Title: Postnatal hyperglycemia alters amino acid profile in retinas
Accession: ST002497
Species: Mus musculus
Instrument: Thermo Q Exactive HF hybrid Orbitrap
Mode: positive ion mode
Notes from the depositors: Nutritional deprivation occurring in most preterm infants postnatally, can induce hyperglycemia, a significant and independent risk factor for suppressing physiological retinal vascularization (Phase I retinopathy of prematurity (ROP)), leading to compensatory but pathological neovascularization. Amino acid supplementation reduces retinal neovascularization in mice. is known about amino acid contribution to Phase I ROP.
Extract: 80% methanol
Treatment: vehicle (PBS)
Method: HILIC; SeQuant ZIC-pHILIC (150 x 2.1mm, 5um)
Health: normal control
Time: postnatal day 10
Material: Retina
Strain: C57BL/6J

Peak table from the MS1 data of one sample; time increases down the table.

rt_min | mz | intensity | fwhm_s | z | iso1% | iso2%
10.89 | 87.0447 | 3.1e5 | 24 | - | - | -
10.89 | 461.6212 | 2.8e5 | 17 | - | - | -
10.89 | 416.1975 | 2.5e5 | 13 | - | - | -
10.89 | 526.2896 | 2.5e5 | 11 | - | - | -
10.89 | 170.1651 | 2.0e5 | 30 | - | - | -
10.91 | 132.1770 | 3.5e5 | 23 | - | - | -
10.91 | 78.2672 | 1.1e5 | 17 | - | - | -
10.94 | 904.7833 | 2.7e5 | 24 | - | - | -
10.94 | 226.1951 | 2.6e5 | 24 | - | - | -
10.94 | 787.4246 | 2.2e5 | 7 | - | - | -
10.94 | 100.5310 | 2.1e5 | 9 | - | - | -
10.94 | 287.1460 | 1.6e5 | 19 | - | - | -
10.94 | 262.0357 | 1.6e5 | 23 | - | - | -
10.96 | 656.3546 | 3.6e5 | 10 | - | - | -
10.96 | 394.2156 | 3.6e5 | 10 | - | - | -
10.96 | 628.3174 | 2.5e5 | 11 | - | - | -
10.96 | 353.4295 | 2.5e5 | 17 | - | - | -
10.96 | 88.3569 | 2.0e5 | 21 | - | - | -
10.96 | 100.5303 | 1.4e5 | 29 | - | - | -
10.96 | 69.8128 | 1.2e5 | 29 | - | - | -
10.99 | 226.1932 | 1.7e5 | 18 | - | - | -
11.01 | 87.0559 | 1.8e5 | 28 | - | - | -
11.03 | 279.2533 | 2.6e5 | 17 | - | - | -
11.05 | 628.3263 | 2.6e5 | 29 | - | - | -
11.08 | 132.0432 | 4.3e5 | 20 | - | - | -
11.08 | 115.0505 | 4.0e5 | 25 | - | - | -
11.08 | 132.0414 | 3.7e5 | 20 | - | - | -
11.08 | 90.0708 | 3.6e5 | 22 | - | - | -
11.08 | 90.0403 | 2.7e5 | 17 | - | - | -
11.08 | 353.4323 | 2.6e5 | 10 | - | - | -
11.08 | 461.6268 | 2.6e5 | 26 | - | - | -
11.08 | 186.9378 | 2.5e5 | 28 | - | - | -
11.08 | 72.0561 | 2.4e5 | 13 | - | - | -
11.08 | 88.3572 | 2.0e5 | 10 | - | - | -
11.08 | 115.4050 | 1.8e5 | 26 | - | - | -
11.08 | 78.2681 | 1.4e5 | 33 | - | - | -
11.11 | 131.9392 | 3.2e5 | 10 | - | - | -
11.11 | 279.2543 | 2.4e5 | 6 | - | - | -
11.13 | 87.0794 | 3.2e5 | 12 | - | - | -
11.15 | 162.1123 | 1.8e5 | 14 | - | - | -
